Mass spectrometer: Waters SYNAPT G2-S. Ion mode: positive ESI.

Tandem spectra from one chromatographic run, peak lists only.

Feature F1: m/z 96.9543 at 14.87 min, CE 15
(58.0852, 914),(79.0766, 944),(79.8747, 667),
(83.9617, 1000),(91.8984, 583)

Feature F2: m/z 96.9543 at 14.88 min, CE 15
(90.3805, 1000)

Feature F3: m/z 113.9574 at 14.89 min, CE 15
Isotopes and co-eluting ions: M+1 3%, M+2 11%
(84.3536, 1000)

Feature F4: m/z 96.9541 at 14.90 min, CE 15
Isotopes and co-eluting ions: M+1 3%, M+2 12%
(58.8473, 211),(59.3460, 178),(62.6916, 1000),
(67.6453, 125),(67.8941, 178),(67.9735, 384),
(75.3968, 348),(86.7015, 277),(94.8523, 277)

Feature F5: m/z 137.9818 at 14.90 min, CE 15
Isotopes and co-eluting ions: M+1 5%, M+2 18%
(96.9542, 1000)

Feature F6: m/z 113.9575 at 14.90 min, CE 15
(56.1591, 1000)

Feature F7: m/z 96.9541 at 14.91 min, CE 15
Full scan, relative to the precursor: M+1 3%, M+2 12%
(60.1859, 1000),(60.5462, 744),(61.7488, 436),
(68.3474, 872)

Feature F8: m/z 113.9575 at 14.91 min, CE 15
(101.7631, 1000),(103.9399, 1000)

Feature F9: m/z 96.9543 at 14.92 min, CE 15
(57.8955, 1000),(61.9691, 236),(65.9586, 236),
(66.0025, 545)

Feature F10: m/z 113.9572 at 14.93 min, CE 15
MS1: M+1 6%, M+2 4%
(79.7743, 1000)

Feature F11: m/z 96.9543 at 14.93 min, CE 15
(71.7127, 1000),(77.5249, 472)

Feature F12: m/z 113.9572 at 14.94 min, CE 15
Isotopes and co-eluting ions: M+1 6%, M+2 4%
(105.0435, 1000)

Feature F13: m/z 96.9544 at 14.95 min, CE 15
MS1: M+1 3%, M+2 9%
(52.9756, 1000),(56.9250, 576),(84.8773, 511),
(91.0822, 578),(93.0589, 711)

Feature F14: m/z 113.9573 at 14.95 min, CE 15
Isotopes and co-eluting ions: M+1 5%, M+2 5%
(72.4112, 667),(83.6337, 1000),(91.9133, 857)

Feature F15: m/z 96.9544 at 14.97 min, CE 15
(50.2599, 940),(50.2957, 100),(52.5929, 1000),
(56.5119, 131),(58.3970, 153),(60.2435, 133),
(64.0945, 320),(64.3600, 480),(64.5585, 354),
(69.4464, 133),(70.7828, 340),(71.6533, 167),
(72.4270, 119),(75.3938, 160),(90.4952, 374),
(90.8509, 360),(92.7554, 127)

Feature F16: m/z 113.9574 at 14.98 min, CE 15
(110.3487, 1000)

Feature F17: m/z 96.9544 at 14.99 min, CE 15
(71.3259, 1000)

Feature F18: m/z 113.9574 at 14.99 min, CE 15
(71.5128, 491),(71.5440, 469),(76.4863, 562),
(81.0898, 1000),(90.8087, 500),(113.9599, 438)

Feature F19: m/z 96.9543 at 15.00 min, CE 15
(63.9144, 122),(69.0221, 1000),(79.8849, 325),
(86.9480, 135),(88.9666, 195)
